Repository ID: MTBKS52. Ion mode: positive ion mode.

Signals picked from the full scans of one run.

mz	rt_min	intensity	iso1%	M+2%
527.148	7.34	3.1e1	-	-
171.994	7.34	1.4e1	-	-
130.007	7.34	1.1e1	-	-
102.089	7.34	3.0e0	-	-
100.510	7.36	1.4e1	-	-
102.132	7.36	5.1e0	-	-
140.998	7.36	5.1e0	-	-
159.967	7.37	1.4e1	-	-
117.934	7.37	7.0e0	-	-
143.963	7.37	1.3e1	-	-
117.959	7.37	1.1e1	-	-
241.887	7.38	1.5e1	-	-
124.959	7.38	3.0e0	-	-
512.835	7.38	2.0e0	-	-
145.926	7.41	9.1e0	-	-
113.015	7.42	1.1e1	-	-
101.075	7.42	3.0e0	-	-
182.985	7.44	1.2e1	-	-
144.983	7.44	6.1e0	-	-
140.998	7.44	5.1e0	-	-
149.948	7.44	2.7e0	-	-
115.970	7.46	2.2e1	14	-
156.991	7.46	9.3e0	-	-
187.979	7.46	4.1e0	-	-
145.931	7.47	1.7e1	-	-
115.964	7.48	1.8e1	-	-
111.520	7.48	9.1e0	-	-
242.886	7.48	5.1e0	-	-
270.874	7.48	4.1e0	-	-
323.083	7.48	2.5e1	-	-
111.982	7.48	2.3e1	-	-
127.972	7.48	5.1e0	-	-
114.977	7.50	1.2e1	-	-
149.957	7.50	7.1e0	-	-
159.974	7.51	7.1e0	-	-
109.520	7.51	3.0e0	-	-
117.974	7.52	2.5e0	-	-
188.967	7.53	2.0e0	-	-
387.166	7.54	3.1e1	-	-
112.965	7.54	1.2e1	-	-
110.522	7.54	4.1e0	-	-
149.023	7.54	4.1e0	-	-
159.118	7.55	1.6e1	-	-
102.029	7.55	9.1e0	-	-
685.451	7.56	1.2e1	-	-
167.140	7.56	7.3e0	-	-
377.311	7.56	4.1e0	-	-
301.258	7.56	4.1e0	-	-
382.983	7.56	3.0e0	-	-
387.175	7.57	3.1e1	-	-
712.393	7.57	9.1e0	-	-
147.113	7.57	9.1e0	-	-
107.085	7.57	9.1e0	-	-
363.285	7.57	6.1e0	-	-
267.069	7.58	2.3e1	-	-
177.128	7.58	1.8e1	-	-
135.118	7.58	1.7e1	-	-
211.136	7.58	9.1e0	-	-
257.238	7.58	4.1e0	-	-
184.985	7.59	1.0e1	-	-
151.117	7.59	7.1e0	-	-
199.987	7.60	5.1e0	-	-
124.956	7.61	4.1e0	-	-
111.522	7.62	9.8e0	-	-
149.952	7.62	3.0e0	-	-
111.984	7.63	2.4e1	-	-
125.093	7.63	4.3e0	-	-
258.889	7.64	7.1e0	-	-
386.154	7.64	7.1e0	-	-
102.089	7.64	4.1e0	-	-
149.130	7.65	2.1e1	-	-
155.001	7.65	1.3e1	-	-
145.930	7.65	8.1e0	-	-
198.162	7.65	7.4e0	-	-
115.071	7.65	4.1e0	-	-
140.950	7.65	4.1e0	-	-
601.333	7.66	2.4e1	-	-
133.099	7.66	1.4e1	-	-
167.144	7.66	1.3e1	-	-
112.521	7.66	4.1e0	-	-
268.078	7.67	1.9e1	-	-
137.133	7.67	1.7e1	-	-
133.105	7.67	1.5e1	-	-
105.066	7.67	5.1e0	-	-
149.945	7.67	5.1e0	-	-
171.995	7.68	9.1e0	-	-
111.084	7.68	5.8e0	-	-
153.129	7.68	4.1e0	-	-
113.014	7.69	6.1e0	-	-
201.009	7.69	4.1e0	-	-
309.114	7.70	1.4e1	-	-
156.980	7.70	1.0e1	-	-
303.878	7.70	6.1e0	-	-
553.155	7.70	3.0e0	-	-
100.509	7.71	1.5e1	-	-
109.108	7.72	3.7e0	-	-
116.975	7.73	4.1e0	-	-
102.010	7.74	1.0e1	-	-
111.987	7.75	1.8e1	-	-
139.984	7.75	1.6e1	-	-
145.934	7.75	1.1e1	-	-
113.007	7.75	3.0e0	-	-
121.114	7.76	2.0e0	-	-
115.966	7.79	2.3e1	-	-
102.017	7.80	9.1e0	-	-
282.930	7.80	3.0e0	-	-
131.931	7.80	3.0e0	-	-
159.968	7.81	1.7e1	-	-
139.991	7.81	1.3e1	-	-
112.954	7.81	1.0e1	-	-
130.006	7.81	1.0e1	-	-
117.933	7.82	6.1e0	-	-
187.965	7.83	6.1e0	-	-
137.988	7.83	6.1e0	-	-
101.507	7.83	2.0e0	-	-
171.995	7.84	1.5e1	-	-
112.015	7.85	3.2e1	-	-
143.045	7.85	6.1e0	-	-
129.953	7.85	5.1e0	-	-
100.510	7.86	2.0e1	-	-
139.023	7.86	4.1e0	-	-
158.002	7.86	1.5e1	-	-
680.271	7.86	1.1e1	-	-
303.892	7.89	8.1e0	-	-
127.961	7.89	4.2e0	-	-
312.115	7.89	4.1e0	-	-
100.013	7.90	8.1e0	-	-
302.255	7.90	7.1e0	-	-
148.978	7.90	3.0e0	-	-
143.986	7.90	3.0e0	-	-
301.258	7.92	2.7e1	-	-
100.514	7.92	1.6e1	-	-
679.274	7.92	1.3e1	-	-
608.331	7.92	6.9e0	-	-
273.224	7.92	1.0e1	-	-
102.030	7.92	8.0e0	-	-
158.006	7.93	1.7e1	-	-
569.341	7.93	6.1e0	-	-
139.031	7.93	3.0e0	-	-
154.990	7.94	1.5e1	-	-
547.281	7.94	1.1e1	-	-
117.967	7.94	6.1e0	-	-
102.507	7.94	4.1e0	-	-
102.123	7.94	3.0e0	-	-
102.086	7.95	3.0e0	-	-
283.239	7.96	1.1e1	-	-
609.327	7.96	4.1e0	-	-
111.983	7.97	2.5e1	-	-
144.984	7.97	5.1e0	-	-
130.014	7.99	9.1e0	-	-
184.991	7.99	8.2e0	-	-
139.990	8.01	2.1e1	-	-
551.325	8.01	7.1e0	-	-
679.274	8.01	6.1e0	-	-
184.951	8.01	5.1e0	-	-
111.520	8.02	1.3e1	-	-
208.935	8.02	5.1e0	-	-
254.915	8.02	3.0e0	-	-
102.031	8.03	5.2e0	-	-
100.509	8.04	2.0e1	-	-
112.520	8.04	8.1e0	-	-
102.092	8.06	5.1e0	-	-
137.977	8.06	5.1e0	-	-
549.307	8.07	2.9e1	-	-
159.966	8.07	1.9e1	-	-
114.973	8.07	1.1e1	-	-
607.306	8.07	3.0e0	-	-
126.958	8.10	7.3e0	-	-
102.128	8.10	3.0e0	-	-
171.997	8.12	1.9e1	-	-
111.521	8.12	1.7e1	-	-
100.507	8.12	1.5e1	-	-
112.956	8.12	1.4e1	-	-
223.985	8.12	4.1e0	-	-
158.008	8.13	1.5e1	-	-
112.525	8.13	5.1e0	-	-
179.982	8.13	3.0e0	-	-
301.269	8.14	5.1e0	-	-
131.930	8.14	3.0e0	-	-
111.983	8.16	2.5e1	-	-
241.886	8.17	1.4e1	-	-
110.017	8.18	3.0e1	-	-
176.977	8.18	3.0e0	-	-
112.520	8.19	8.1e0	-	-
100.015	8.19	7.1e0	-	-
169.975	8.19	1.5e1	-	-
114.985	8.19	6.1e0	-	-
139.027	8.19	4.1e0	-	-
246.931	8.19	3.0e0	-	-
102.031	8.20	6.2e0	-	-
143.037	8.20	6.1e0	-	-
110.021	8.21	2.1e1	-	-
156.969	8.22	1.1e1	-	-
140.996	8.22	9.1e0	-	-
113.016	8.22	8.1e0	-	-
102.092	8.22	3.0e0	-	-
144.985	8.23	4.1e0	-	-
131.965	8.24	6.1e0	-	-
112.961	8.25	1.4e1	-	-
132.960	8.25	2.0e0	-	-
125.956	8.25	4.1e0	-	-
101.966	8.26	3.0e0	-	-
111.983	8.28	2.3e1	-	-
143.960	8.28	1.1e1	-	-
160.963	8.28	3.0e0	-	-
111.522	8.30	1.8e1	-	-
145.928	8.30	1.1e1	-	-
149.949	8.30	6.6e0	-	-
102.126	8.30	5.1e0	-	-
110.021	8.31	2.7e1	-	-
159.969	8.31	1.6e1	-	-
111.518	8.33	1.4e1	-	-
125.984	8.33	3.0e0	-	-
182.983	8.34	1.3e1	-	-
126.961	8.34	6.1e0	-	-
155.986	8.35	5.1e0	-	-
116.974	8.35	4.1e0	-	-
180.964	8.35	2.0e0	-	-
145.930	8.36	1.5e1	-	-
117.964	8.36	9.1e0	-	-
144.975	8.36	5.1e0	-	-
130.012	8.38	8.1e0	-	-
139.992	8.39	1.9e1	-	-
129.948	8.39	4.1e0	-	-
112.960	8.41	1.8e1	-	-
143.048	8.41	4.1e0	-	-
156.966	8.41	1.3e1	-	-
101.008	8.41	5.1e0	-	-
111.982	8.42	1.9e1	-	-
111.522	8.43	1.1e1	-	-
114.973	8.43	1.1e1	-	-
101.509	8.43	5.1e0	-	-
102.088	8.44	4.1e0	-	-
188.975	8.44	2.0e0	-	-
274.868	8.46	4.1e0	-	-
111.517	8.47	1.6e1	-	-
169.981	8.47	1.8e1	-	-
153.009	8.47	3.0e0	-	-
139.989	8.48	1.8e1	-	-
172.003	8.49	1.2e1	-	-
153.983	8.49	8.1e0	-	-
112.963	8.50	1.3e1	-	-
116.975	8.51	4.1e0	-	-
112.519	8.52	8.1e0	-	-
114.077	8.52	5.1e0	-	-
101.069	8.52	5.1e0	-	-
115.966	8.52	2.2e1	-	-
111.981	8.52	2.1e1	-	-
105.067	8.52	2.0e0	-	-
165.983	8.54	5.1e0	-	-
178.993	8.54	4.1e0	-	-
165.989	8.55	1.0e1	-	-
159.963	8.56	1.6e1	-	-
113.021	8.56	7.4e0	-	-
117.960	8.57	1.0e1	-	-
101.505	8.58	9.1e0	-	-
113.015	8.59	8.1e0	-	-
130.014	8.59	7.1e0	-	-
154.993	8.60	1.8e1	-	-
145.929	8.60	1.0e1	-	-
275.881	8.61	7.1e0	-	-
236.942	8.62	8.1e0	-	-
138.990	8.63	5.5e0	-	-
146.978	8.63	5.1e0	-	-
102.097	8.64	8.1e0	-	-
111.983	8.66	2.5e1	-	-
117.936	8.66	9.0e0	-	-
243.883	8.68	6.1e0	-	-
143.042	8.68	5.2e0	-	-
101.017	8.68	5.1e0	-	-
114.078	8.68	4.1e0	-	-
125.993	8.68	2.0e0	-	-
109.020	8.68	5.1e0	-	-
171.992	8.70	1.5e1	-	-
153.126	8.70	2.0e0	-	-
102.017	8.73	8.0e0	-	-
137.965	8.73	6.1e0	-	-
112.960	8.74	1.4e1	-	-
130.006	8.74	9.5e0	-	-
140.998	8.74	7.0e0	-	-
101.507	8.74	4.1e0	-	-
140.962	8.74	6.5e0	-	-
124.962	8.74	5.1e0	-	-
139.990	8.75	2.5e1	-	-
111.519	8.75	1.4e1	-	-
165.990	8.77	6.1e0	-	-
110.019	8.78	2.8e1	-	-
145.953	8.78	6.1e0	-	-
151.947	8.78	4.1e0	-	-
149.951	8.79	8.7e0	-	-
110.960	8.79	4.1e0	-	-
102.131	8.79	5.1e0	-	-
112.521	8.80	1.1e1	-	-
112.965	8.82	1.2e1	-	-
116.974	8.82	3.0e0	-	-
113.519	8.82	3.0e0	-	-
125.985	8.82	3.0e0	-	-
143.956	8.83	1.3e1	-	-
113.019	8.83	1.1e1	-	-
110.526	8.84	3.5e0	-	-
111.521	8.85	2.0e1	-	-
100.012	8.85	7.1e0	-	-
213.892	8.86	5.1e0	-	-
101.010	8.86	3.0e0	-	-
158.006	8.87	1.9e1	-	-
184.985	8.87	1.5e1	-	-
102.126	8.87	5.8e0	-	-
110.973	8.87	4.6e0	-	-
169.980	8.88	2.0e1	-	-
142.982	8.88	6.1e0	-	-
114.967	8.89	1.2e1	-	-
112.964	8.90	1.6e1	-	-
143.962	8.90	1.3e1	-	-
137.983	8.90	8.1e0	-	-
129.951	8.90	2.0e0	-	-
111.520	8.91	1.8e1	-	-
171.999	8.91	1.3e1	-	-
115.967	8.92	1.9e1	-	-
131.968	8.92	7.1e0	-	-
176.967	8.92	3.0e0	-	-
100.509	8.93	2.2e1	-	-
111.982	8.93	1.8e1	-	-
158.002	8.93	1.8e1	-	-
100.011	8.94	6.1e0	-	-
243.883	8.94	5.1e0	-	-
137.989	8.95	4.9e0	-	-
204.962	8.95	3.0e0	-	-
110.520	8.96	7.1e0	-	-
350.265	8.96	3.0e0	-	-
199.991	8.96	4.1e0	-	-
281.107	9.01	2.2e1	-	-
791.377	9.01	8.3e0	-	-
267.124	9.02	3.2e1	-	-
425.137	9.02	1.5e1	-	-
466.216	9.03	2.6e1	-	-
100.014	9.03	9.0e0	-	-
410.170	9.04	1.8e1	-	-
366.037	9.04	1.1e1	-	-
489.102	9.04	9.1e0	-	-
125.964	9.04	3.0e0	-	-
419.230	9.05	3.3e1	-	-
139.988	9.05	1.4e1	-	-
122.066	9.05	3.0e0	-	-
145.933	9.06	1.4e1	-	-
114.975	9.06	9.1e0	-	-
114.016	9.07	3.0e0	-	-
389.193	9.08	2.4e1	-	-
154.995	9.08	2.2e1	-	-
241.885	9.08	1.9e1	-	-
111.520	9.08	1.9e1	-	-
139.029	9.08	3.0e0	-	-
145.923	9.09	6.7e0	-	-
411.174	9.09	4.1e0	-	-
200.001	9.09	3.0e0	-	-
153.981	9.10	8.5e0	-	-
113.016	9.10	7.8e0	-	-
102.022	9.11	8.7e0	-	-
114.972	9.11	7.1e0	-	-
129.052	9.11	6.1e0	-	-
117.965	9.12	8.1e0	-	-
115.964	9.12	1.8e1	-	-
149.026	9.12	6.5e0	-	-
257.917	9.12	2.0e0	-	-
169.979	9.15	1.7e1	-	-
124.952	9.15	4.1e0	-	-
129.946	9.15	3.0e0	-	-
139.991	9.17	2.2e1	-	-
145.928	9.17	8.1e0	-	-
434.241	9.17	8.1e0	-	-
102.134	9.17	5.1e0	-	-
127.965	9.17	5.1e0	-	-
101.006	9.17	3.0e0	-	-
182.986	9.18	1.4e1	-	-
111.983	9.18	2.5e1	-	-
129.960	9.18	4.1e0	-	-
419.230	9.19	3.0e1	-	-
143.964	9.20	1.7e1	-	-
790.383	9.20	8.1e0	-	-
208.955	9.21	5.1e0	-	-
129.999	9.21	4.1e0	-	-
188.965	9.21	3.0e0	-	-
267.132	9.23	1.9e1	-	-
159.960	9.23	8.8e0	-	-
101.510	9.23	4.1e0	-	-
115.967	9.24	1.7e1	-	-
110.521	9.24	5.1e0	-	-
101.970	9.24	3.0e0	-	-
153.986	9.25	1.0e1	-	-
139.991	9.27	2.0e1	-	-
149.956	9.27	1.1e1	-	-
114.973	9.27	1.1e1	-	-
147.969	9.27	5.1e0	-	-
114.014	9.27	2.0e0	-	-
433.238	9.28	2.0e1	-	-
130.009	9.28	1.1e1	-	-
129.953	9.29	6.1e0	-	-
169.981	9.30	1.4e1	-	-
153.982	9.30	8.1e0	-	-
112.520	9.31	9.1e0	-	-
101.501	9.32	3.0e0	-	-
